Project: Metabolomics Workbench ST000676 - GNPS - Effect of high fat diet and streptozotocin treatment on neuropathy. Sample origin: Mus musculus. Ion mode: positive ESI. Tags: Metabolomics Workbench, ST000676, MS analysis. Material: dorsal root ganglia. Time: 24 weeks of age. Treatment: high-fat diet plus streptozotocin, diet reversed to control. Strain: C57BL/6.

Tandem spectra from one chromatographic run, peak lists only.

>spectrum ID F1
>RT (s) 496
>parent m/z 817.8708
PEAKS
124.9998:5
184.0730:100
185.0759:48
186.0776:20
655.6407:4
799.6955:15
815.0909:7

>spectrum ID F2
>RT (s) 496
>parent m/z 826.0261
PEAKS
262.2532:9
263.2557:6
627.6312:10
645.6343:34
664.6606:5
766.6094:7
807.6896:100

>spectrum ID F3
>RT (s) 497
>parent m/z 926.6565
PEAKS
184.0725:6
448.3474:12
508.3693:19
866.6251:16
866.6627:7
868.6813:70
926.6629:100

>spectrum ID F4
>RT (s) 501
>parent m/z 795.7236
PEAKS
252.2686:10
253.2718:5
264.2689:91
265.2728:67
282.2801:11
283.2828:6
368.3872:5
369.3922:5
603.6271:13
614.6238:18
615.6282:100
616.6414:5
617.6434:29
632.6336:9
633.6389:49
793.1487:9

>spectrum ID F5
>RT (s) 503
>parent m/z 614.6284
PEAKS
264.2682:21
313.2736:39
327.2886:6
341.3044:41
579.5342:100
597.5419:5

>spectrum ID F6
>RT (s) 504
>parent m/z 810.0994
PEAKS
184.0743:8
252.2716:5
264.2682:30
390.2774:7
392.2799:6
392.2993:11
419.3517:39
423.3935:5
618.6247:17
630.6165:100
632.6316:23
648.6390:29
669.6188:12
751.5166:8
792.6596:35

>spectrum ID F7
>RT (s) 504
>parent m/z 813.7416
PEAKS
264.2683:15
265.2719:11
615.6268:18
632.6344:10
633.6372:51
651.6475:9
795.6890:100

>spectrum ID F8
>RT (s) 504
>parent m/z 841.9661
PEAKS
184.0730:100
264.2702:5
644.6321:22
657.6393:4
658.6372:19
661.6624:7
662.6447:26
679.6796:7
781.6288:8
782.6245:58
823.7092:13
824.6962:73

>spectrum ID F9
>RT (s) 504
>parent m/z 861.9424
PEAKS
184.0720:9
354.4092:93
645.6273:9
646.6439:18
662.6212:19
663.6589:5
664.6481:22
675.6325:11
676.6327:99
682.6674:6
803.6484:12
826.7083:100
844.7183:70
861.9520:31

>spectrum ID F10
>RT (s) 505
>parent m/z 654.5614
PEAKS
265.2636:3
282.2809:3
341.3039:3
354.4005:3
355.2812:12
381.2997:54
383.3150:32
409.3362:8
521.4695:4
549.4871:63
577.5179:5
605.5480:6
618.6232:8
618.6516:4
619.6006:3
635.6588:3
636.6370:62
636.6720:22
637.6210:3
652.5795:3
654.5667:100

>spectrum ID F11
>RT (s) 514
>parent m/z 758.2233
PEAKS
147.0650:2
184.0729:2
207.0306:2
221.0848:3
266.9976:1
281.0506:14
295.1061:1
326.9616:1
339.2919:1
341.0190:7
355.0704:4
367.3162:1
369.3356:1
400.9893:1
415.0382:4
429.0871:7
474.9961:1
503.1063:11
617.5801:1
741.1939:1
758.2227:100

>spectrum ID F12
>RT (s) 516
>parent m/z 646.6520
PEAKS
252.2652:9
264.2684:100
278.2778:4
282.2823:13
308.3025:4
361.2819:5
368.4335:9
616.6534:5
628.6318:39

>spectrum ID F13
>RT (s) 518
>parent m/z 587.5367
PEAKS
93.0677:1
95.0481:1
121.0990:5
123.1196:3
287.2650:3
305.2786:6
305.2950:2
552.4921:21
569.5836:3
587.5408:100

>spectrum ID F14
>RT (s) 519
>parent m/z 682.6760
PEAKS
496.2716:10
497.2706:8
552.3335:5
553.3315:16
608.3962:5
609.4016:32
619.6228:7
664.6514:13
665.4609:100
682.6846:58

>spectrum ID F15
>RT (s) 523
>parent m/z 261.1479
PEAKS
98.9788:100
99.9788:23
139.9976:9
140.0085:18
158.9938:28
159.0029:28
159.9983:48
160.0385:76
201.0216:43
201.0746:32

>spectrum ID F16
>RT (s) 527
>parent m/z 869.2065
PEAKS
146.9809:19
184.0705:59
207.9957:14
543.3195:11
663.6264:33
663.6549:13
664.6424:15
684.6039:18
685.5862:31
685.6236:31
686.6273:15
806.6207:30
809.5892:100
810.6110:58
843.7390:87
844.6923:13
846.6882:11
864.7284:19
865.6844:20
865.7097:46
865.7435:17
869.1979:99

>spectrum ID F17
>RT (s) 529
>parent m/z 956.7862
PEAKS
184.0716:8
872.7116:12
873.7104:52
898.7239:100
956.7774:45

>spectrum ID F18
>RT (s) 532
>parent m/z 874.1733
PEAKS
124.9996:4
184.0733:100
185.0761:18
689.6455:14

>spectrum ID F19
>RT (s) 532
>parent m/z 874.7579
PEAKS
124.9996:5
184.0730:100
185.0761:44
186.0778:16
689.6455:97
871.9190:13

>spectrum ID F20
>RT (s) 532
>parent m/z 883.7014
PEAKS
184.0728:11
711.6249:7
835.6174:10
872.7136:100
873.7152:10
883.7020:28

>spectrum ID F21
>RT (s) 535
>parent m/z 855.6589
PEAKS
184.0727:3
292.3000:2
293.3034:2
657.6710:2
675.6833:10
714.6401:3
812.6047:2
815.6999:2
816.7180:1
837.7328:33
838.6952:3
855.6714:100

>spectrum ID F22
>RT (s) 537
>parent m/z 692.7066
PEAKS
59.0625:8
301.1392:7
302.1391:4
413.2698:13
414.2700:17
577.5170:55
634.6460:3
674.6993:3
675.4848:3
692.7031:100

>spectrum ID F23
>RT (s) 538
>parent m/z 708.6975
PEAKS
59.0627:7
263.2340:1
264.2757:1
407.3166:10
409.3308:14
411.3450:9
435.3536:4
437.3572:1
452.5203:2
495.2635:1
575.5027:6
593.5457:1
603.5377:15
607.3832:1
632.6158:2
632.6514:1
650.6546:2
663.4528:1
690.6909:1
691.5167:1
706.3989:1
708.6981:100

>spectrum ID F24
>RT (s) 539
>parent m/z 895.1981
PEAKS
146.9807:11
689.6422:26
690.6443:10
711.6248:85
712.6310:34
835.6186:100
836.6208:63
895.1941:43

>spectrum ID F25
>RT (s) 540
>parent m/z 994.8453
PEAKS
308.2957:100
310.3118:38
587.5437:25
588.5400:26
589.5541:52
589.5897:7
726.5510:15
872.7215:7
894.6571:10
894.7231:7
895.7103:13
896.6733:9
896.7034:7
909.7401:13
911.5068:7
934.5760:30
934.6166:15
934.6429:14
936.7391:42
941.5321:8
952.6345:11
962.7406:13

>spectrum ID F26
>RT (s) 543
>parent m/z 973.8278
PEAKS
184.0726:9
872.7117:100
873.7104:5
886.7309:73
973.8262:43

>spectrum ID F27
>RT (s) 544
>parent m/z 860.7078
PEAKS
184.0722:11
412.4505:2
413.4559:2
675.6296:16
860.7096:100

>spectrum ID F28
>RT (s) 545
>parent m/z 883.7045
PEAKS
184.0738:9
711.6309:3
742.6790:5
824.6344:3
835.6113:3
835.6417:2
872.7114:42
873.7189:6
883.7125:100

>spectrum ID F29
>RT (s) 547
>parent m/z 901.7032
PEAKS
184.0727:22
185.0767:6
704.6696:4
711.6302:10
716.6653:28
725.6293:6
814.6830:8
835.6050:9
849.6378:10
886.7296:14
894.6938:100
895.7015:6

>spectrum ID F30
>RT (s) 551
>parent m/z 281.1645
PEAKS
121.0287:5
149.0227:57
150.0262:80
151.0277:100
206.0882:8
207.0925:18
281.1651:19

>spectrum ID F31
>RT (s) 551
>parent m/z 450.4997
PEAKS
59.0633:14
60.0650:1
60.0722:1
88.1126:1
198.2217:1
211.1431:1
256.2987:1
279.1591:1
282.3152:1
284.3291:3
338.3866:1
340.3949:3
340.4161:1
450.5033:100

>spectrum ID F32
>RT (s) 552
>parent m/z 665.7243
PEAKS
102.1284:14
284.2975:4
440.1984:5
496.2816:5
497.2703:11
552.3317:5
553.3387:9
564.6061:100
578.6262:8
609.4010:20
640.6335:5
647.6589:5
663.5279:5
665.7333:22

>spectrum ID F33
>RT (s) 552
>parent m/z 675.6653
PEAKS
360.3511:33
640.6275:100
642.2916:7
642.6672:15
658.6401:7
675.6655:9

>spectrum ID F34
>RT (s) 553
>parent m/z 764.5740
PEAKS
102.1276:6
184.0714:3
340.2879:3
360.3468:5
422.3175:1
492.4124:1
493.4073:2
495.2745:2
579.5367:16
607.3981:2
623.5130:2
640.6333:14
663.4355:6
663.4595:5
680.6098:4
681.6134:4
681.6411:2
682.6287:31
702.5934:5
764.5718:100

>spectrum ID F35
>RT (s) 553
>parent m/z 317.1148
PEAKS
142.0881:3
256.9619:4
317.1182:100

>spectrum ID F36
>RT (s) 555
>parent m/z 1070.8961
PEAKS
413.2654:75
663.4470:4
680.6183:86
988.8154:4
1070.8905:100

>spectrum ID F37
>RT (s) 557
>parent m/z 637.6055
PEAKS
268.2997:40
269.3020:29
286.3126:7
368.3907:13
369.3935:13
564.6092:11
619.6592:100

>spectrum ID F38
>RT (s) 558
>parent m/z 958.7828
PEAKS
184.0728:7
301.1409:5
680.6201:22
900.7432:100
958.7927:50

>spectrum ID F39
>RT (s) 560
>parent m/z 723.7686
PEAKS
88.1125:8
339.2875:14
340.2938:13
423.3822:15
424.3857:16
425.3994:4
426.4034:5
551.3302:4
607.3896:8
636.6609:5
663.4568:26
688.6314:100
706.6419:7
723.7637:25

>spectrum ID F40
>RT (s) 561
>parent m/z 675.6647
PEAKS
360.3515:15
640.6281:100
675.6671:12

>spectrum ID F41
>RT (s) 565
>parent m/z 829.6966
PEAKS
184.0721:11
264.2680:4
265.2678:3
392.3825:3
393.3784:2
577.5153:2
619.6171:2
630.5975:2
630.6168:2
631.6238:8
631.6473:3
648.6204:2
649.6245:14
688.6425:3
742.4751:6
764.4999:2
769.4781:2
769.5290:5
771.6290:2
811.6900:38
829.7041:100

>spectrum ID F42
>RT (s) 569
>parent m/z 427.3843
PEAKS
338.3775:26
339.3820:100
340.3905:14
341.3958:8
356.3883:16
357.3920:65

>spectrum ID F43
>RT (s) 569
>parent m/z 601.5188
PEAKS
109.0992:1
135.1064:1
263.2379:2
309.2545:2
319.2533:1
384.3288:1
480.5508:17
583.6552:1
601.5211:100

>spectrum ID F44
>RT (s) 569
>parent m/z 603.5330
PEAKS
480.5493:36
603.5330:100

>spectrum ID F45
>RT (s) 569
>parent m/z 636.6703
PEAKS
268.2979:3
284.2883:3
338.3726:2
339.3421:3
368.3940:3
480.5444:7
536.5655:3
562.6039:7
578.6210:11
580.5951:13
580.6376:2
583.6193:6
601.6070:4
601.6257:2
601.6450:7
618.5767:8
618.6110:2
618.6258:3
618.6629:4
619.6191:10
619.6458:4
636.6633:100

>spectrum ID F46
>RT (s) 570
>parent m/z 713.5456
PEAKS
197.0793:16
411.3502:35
412.3451:34
412.3683:7
439.3768:62
440.3821:86
467.4049:25
468.4135:38
480.5346:9
480.5691:6
481.5468:13
495.4367:10
496.4456:53
524.4827:6
551.5016:8
552.5137:40
579.5300:13
580.5261:30
580.5479:45
678.6370:37
696.6391:5
713.5385:100

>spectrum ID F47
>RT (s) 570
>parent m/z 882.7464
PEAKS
184.0707:3
207.9979:10
480.5505:11
481.5314:2
492.5551:12
604.6723:3
675.6204:2
675.6375:3
691.6782:2
697.6221:4
699.6296:2
763.5047:2
795.5156:3
795.5554:3
795.6076:2
806.7461:3
822.4544:2
822.5555:2
823.5959:2
824.6691:3
847.7346:4
882.7344:100

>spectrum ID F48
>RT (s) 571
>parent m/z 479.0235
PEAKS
88.1123:100
89.1165:13

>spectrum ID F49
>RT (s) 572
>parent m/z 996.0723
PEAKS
264.2679:6
480.5487:30
577.5764:5
977.8584:100
996.0675:29

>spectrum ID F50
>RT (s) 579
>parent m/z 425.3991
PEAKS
71.0858:1
123.1198:1
300.3244:11
301.3289:28
369.3615:2
425.3990:100

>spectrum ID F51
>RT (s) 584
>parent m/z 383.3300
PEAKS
301.1406:35
383.3306:100

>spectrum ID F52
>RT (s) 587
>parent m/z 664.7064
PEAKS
59.0617:3
284.2940:8
440.2092:4
495.2663:6
496.2686:13
551.3231:3
552.3297:14
606.6528:71
608.3925:19
629.5349:4
629.6570:5
646.6133:10
647.6666:7
664.7047:100

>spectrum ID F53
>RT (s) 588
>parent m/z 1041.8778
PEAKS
427.3042:4
429.3225:5
595.5858:6
612.5875:6
613.5986:12
622.6108:24
623.6121:47
640.6216:63
641.6252:100
1023.8968:21

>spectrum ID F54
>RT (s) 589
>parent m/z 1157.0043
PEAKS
494.5651:100
1071.8848:7
1157.0028:88

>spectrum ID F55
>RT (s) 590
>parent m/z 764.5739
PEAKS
88.1139:1
102.1280:8
184.0707:1
451.4405:1
493.4288:1
521.4636:1
572.5748:1
579.5373:13
584.5722:1
584.5913:1
605.5695:1
623.4857:2
663.4668:4
677.7343:1
706.7617:2
729.6784:1
729.7451:1
746.7610:1
747.4669:1
747.7051:1
764.5734:100

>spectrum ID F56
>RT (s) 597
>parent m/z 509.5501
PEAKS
256.2996:27
257.3031:26
284.3313:28
285.3347:31
507.9647:100

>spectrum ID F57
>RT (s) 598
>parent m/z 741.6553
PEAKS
59.0645:4
313.2723:2
467.4206:4
468.4205:2
496.4633:2
508.5720:2
508.6066:8
509.5721:4
509.5944:7
576.8531:6
577.8478:41
659.9350:18
741.6590:100

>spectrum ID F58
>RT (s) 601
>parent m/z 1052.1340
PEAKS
264.2693:6
508.5825:100
625.6268:4
632.6340:4
633.6391:10
1033.9191:86
1052.1345:93

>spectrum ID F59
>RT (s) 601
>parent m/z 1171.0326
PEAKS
508.5809:100
1171.0308:62

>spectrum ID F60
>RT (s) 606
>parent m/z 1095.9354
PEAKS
429.3181:7
631.6261:5
648.6283:11
649.6317:18
650.6434:19
651.6486:31
666.6386:4
667.6413:9
668.6556:41
669.6590:73
1077.9463:100
1078.9556:7
